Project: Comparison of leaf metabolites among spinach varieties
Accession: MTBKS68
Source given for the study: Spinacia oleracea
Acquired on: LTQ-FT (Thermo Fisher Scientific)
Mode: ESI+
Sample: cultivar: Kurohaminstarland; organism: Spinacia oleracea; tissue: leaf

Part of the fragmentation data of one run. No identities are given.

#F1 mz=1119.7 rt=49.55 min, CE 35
top | 1091.7
mid | 577.0 652.3 744.7 763.8 809.5 921.7 922.6 937.2 1008.9 1100.9
low | 491.5 603.8 622.4 671.5 676.5 684.6 686.5 722.4 779.4 781.6 877.4 910.5 932.9 985.8 1040.1 1076.8 1090.5

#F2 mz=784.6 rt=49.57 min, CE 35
top | 502.4
high | 504.3 520.3 522.2
mid | 270.9 275.5 349.4 553.3 601.4
low | 445.4 643.8 665.4

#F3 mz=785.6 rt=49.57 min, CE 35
top | 504.5 522.4
high | 484.8 502.5 506.3 520.5 646.0
mid | 266.9 331.1 336.4 359.1 387.1 505.2 519.6 523.4 644.4 676.5
low | 307.7 335.0 342.8 403.3 447.2 503.5 589.4 601.7 602.6

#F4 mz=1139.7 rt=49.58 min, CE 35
top | 1081.5
high | 1121.6
low | 1010.6 1111.6

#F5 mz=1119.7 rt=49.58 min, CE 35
top | 1075.9 1089.6
high | 554.5 741.3 857.5 907.8 949.8 1031.7 1091.7
mid | 559.4 617.3 723.6 803.2 854.2 866.8 890.4 910.4 962.5 1028.0 1073.2 1090.4 1092.6

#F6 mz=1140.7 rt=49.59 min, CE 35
top | 1082.6
high | 1122.6
mid | 1081.7
low | 1011.5

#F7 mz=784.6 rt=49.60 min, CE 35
top | 504.4 520.5
high | 502.5 522.3
mid | 313.3 335.7 532.7 601.4 621.3 643.2 692.6
low | 339.2 387.4 469.4 519.8

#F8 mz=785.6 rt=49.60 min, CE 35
top | 503.9
high | 502.5 504.6
mid | 445.5 505.5 518.8 520.4 521.4 522.4 523.4 653.9
low | 265.2 388.8 455.3 469.2 478.3 506.5 553.9 573.1 597.6 767.9

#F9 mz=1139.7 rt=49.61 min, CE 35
top | 1081.5
high | 1121.6
low | 1010.5

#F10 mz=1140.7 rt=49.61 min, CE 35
top | 1082.5
high | 1122.6
low | 1011.5

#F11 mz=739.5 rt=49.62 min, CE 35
top | 598.5
high | 597.9

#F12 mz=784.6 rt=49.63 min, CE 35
top | 502.4 522.1
high | 504.3 601.5
mid | 520.2 591.6 667.3 672.4

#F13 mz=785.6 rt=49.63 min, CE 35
top | 502.4 504.1 522.4
high | 503.1 520.4 553.4 601.6 644.6
mid | 289.3 335.6 371.3 462.2 505.0 505.8 507.0 521.6 573.6 674.6
low | 241.3 390.6 434.2 469.0 523.1 559.3 602.9

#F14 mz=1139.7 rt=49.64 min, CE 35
top | 1081.5
high | 1121.6
low | 1010.5 1053.6

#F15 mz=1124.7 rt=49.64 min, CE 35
top | 1066.6
mid | 1065.9 1106.6
low | 995.5 1038.6 1096.7

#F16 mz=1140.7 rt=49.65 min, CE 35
top | 1082.6
high | 1122.6
mid | 1081.7
low | 1011.5 1054.7

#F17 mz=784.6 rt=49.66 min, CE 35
top | 504.2 522.5
high | 502.3 520.3
mid | 336.5 443.3 463.4 553.3 601.6 616.6 643.7 733.1 734.3
low | 362.9 387.2 504.9 537.5 590.3 642.5 659.6 667.5

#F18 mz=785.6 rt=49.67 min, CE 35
top | 502.4 504.4 520.4 558.9
high | 505.4 643.3
mid | 265.2 359.3 407.1 503.5 522.2 525.2 570.5 739.7 765.3
low | 313.5 317.0 331.3 351.4 377.1 451.5 523.4 602.6 645.4 711.2 724.6 758.6 766.5

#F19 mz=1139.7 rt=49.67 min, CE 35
top | 1081.6
high | 1121.6
low | 1010.5

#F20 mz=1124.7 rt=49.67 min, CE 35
top | 1066.6
high | 1065.7
mid | 1106.6
low | 995.7 1038.7 1096.6 1105.6

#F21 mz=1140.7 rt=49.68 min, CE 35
top | 1082.6
high | 1122.6
mid | 1082.0
low | 1011.5 1112.6

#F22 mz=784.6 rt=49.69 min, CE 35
top | 521.9
high | 520.4
mid | 502.2 504.6 601.4

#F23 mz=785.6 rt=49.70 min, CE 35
top | 502.4
high | 504.4
mid | 463.6 503.5 505.2 507.3 519.6 520.5 523.2 602.4 618.7 644.1 644.9
low | 317.7 331.3 335.4 429.4 445.1 455.0 499.9 522.3 695.6 714.6

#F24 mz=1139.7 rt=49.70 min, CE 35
top | 1081.5
high | 1121.5
low | 1010.5 1053.6

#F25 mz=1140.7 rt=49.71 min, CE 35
top | 1082.6
high | 1122.6
mid | 1081.8
low | 1011.6 1054.6 1112.6

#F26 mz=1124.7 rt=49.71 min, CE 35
top | 1066.5
mid | 1106.6
low | 995.6 1038.5 1096.6

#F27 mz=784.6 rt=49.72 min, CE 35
top | 504.5 520.3
high | 502.3 522.4
mid | 319.0 338.1 505.5 573.1 588.5 625.1 643.0
low | 321.4 335.4 453.4 476.2 480.4 574.9 605.1 629.9 643.6

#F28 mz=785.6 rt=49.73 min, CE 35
top | 502.5 504.5 522.4
high | 520.4 601.6 602.6 644.7
mid | 318.4 374.7 505.4 521.8 523.3 637.7 675.4 696.0 767.5
low | 289.3 313.9 468.9 503.5 643.7 645.4 671.4

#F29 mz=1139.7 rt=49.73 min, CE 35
top | 1081.6
high | 1121.6
low | 1010.5 1053.6 1111.6

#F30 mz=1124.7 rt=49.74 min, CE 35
top | 1066.6
mid | 1065.7 1106.5
low | 995.7 1038.6 1096.7

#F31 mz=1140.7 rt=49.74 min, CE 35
top | 1082.5
high | 1122.5
low | 1011.5 1054.5

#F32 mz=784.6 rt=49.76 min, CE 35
top | 504.4
high | 502.4 522.4
mid | 293.4 463.3 575.0 601.3 643.1 643.9 761.5
low | 342.5 446.2 462.3 520.0 520.6 666.7 762.5

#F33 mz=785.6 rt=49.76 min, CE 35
top | 504.4
high | 502.4 518.8
mid | 521.4 522.3 602.7 644.8 650.3
low | 335.0 339.2 469.4 500.5 503.4 505.3 520.4 554.0 616.3 654.4 658.3 739.7 767.7

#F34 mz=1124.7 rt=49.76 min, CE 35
top | 1066.6
high | 1066.0
mid | 1106.7
low | 995.6 1038.6 1096.6 1106.0

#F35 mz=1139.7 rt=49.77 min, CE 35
top | 1082.5
high | 1122.6

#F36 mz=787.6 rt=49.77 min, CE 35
top | 502.4 504.4 589.9 756.5
high | 380.7 443.3 469.4 503.5 505.2 523.5 559.2 601.5 602.5 616.2 618.5 645.1 646.0 656.3 728.0 744.4 769.5
mid | 497.4 509.3 622.5 702.5 737.6 739.4 768.8

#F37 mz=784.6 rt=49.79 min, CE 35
top | 502.4 520.2
high | 504.6 601.5
mid | 335.7 387.2 624.6 643.6

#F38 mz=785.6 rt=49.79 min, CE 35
top | 644.3
high | 502.1 504.5 505.2 522.8
mid | 503.4 520.6 521.3 523.5 602.1 602.7
low | 307.3 592.6 595.0

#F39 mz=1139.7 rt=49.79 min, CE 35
top | 1081.6
high | 1121.6
low | 1010.5

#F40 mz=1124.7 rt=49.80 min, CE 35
top | 1066.6
mid | 1065.7 1106.6
low | 995.5 1038.6 1096.7 1105.7

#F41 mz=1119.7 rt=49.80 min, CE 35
top | 502.5 803.6 963.8 1008.4 1076.4 1089.4
high | 736.4 785.6 877.6 910.6 974.7 989.4 991.4 994.6 1074.0 1075.4 1091.4
mid | 513.5 518.1 722.6 779.3 781.3 782.3 834.1 892.0 936.7 1002.6 1009.7

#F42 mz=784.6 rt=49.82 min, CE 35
top | 502.3
high | 504.6 520.4
mid | 522.2 601.6
low | 222.5 261.2 315.3 387.1 567.3 590.6 643.3

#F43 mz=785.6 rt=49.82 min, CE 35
top | 502.3 520.3
high | 504.3 522.3
mid | 311.4 420.9 443.0 503.3 505.5 523.2 601.6 643.9
low | 236.0 285.0 289.2 313.5 317.3 335.2 521.6 623.5 644.8

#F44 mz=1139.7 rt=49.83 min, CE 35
top | 1081.5
high | 1121.6
low | 1010.5 1111.5

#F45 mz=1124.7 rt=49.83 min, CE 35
top | 1066.6
high | 1106.6
mid | 1066.0
low | 995.6 1038.6 1096.5

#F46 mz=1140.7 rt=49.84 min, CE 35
top | 1082.6
high | 1122.6
mid | 1081.7
low | 1011.5 1054.6 1112.6 1121.8

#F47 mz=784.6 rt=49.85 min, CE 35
top | 502.4 504.4
mid | 239.0 453.1 520.3 601.5 618.6 738.6
low | 308.7 442.8 522.5 527.4 534.1 619.3 643.3 686.4 699.2

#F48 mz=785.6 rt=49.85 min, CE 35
top | 502.3 504.5
high | 503.7 505.5 520.7 522.5 645.5
mid | 275.2 364.8 378.5 469.3 521.5 601.3 602.7 643.5
low | 255.1 289.5 293.1 341.5 387.8 390.4 486.1 523.4 557.1 581.8 626.3 644.8 668.8

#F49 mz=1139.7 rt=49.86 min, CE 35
top | 1081.6
high | 1121.6
low | 1010.6 1053.5 1111.6

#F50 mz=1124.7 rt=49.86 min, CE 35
top | 1066.6
high | 1106.6
mid | 1066.0
low | 995.7 1038.6 1096.5

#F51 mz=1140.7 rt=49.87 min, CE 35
top | 1082.6
high | 1122.6
mid | 1082.0
low | 1011.6 1054.3 1112.6
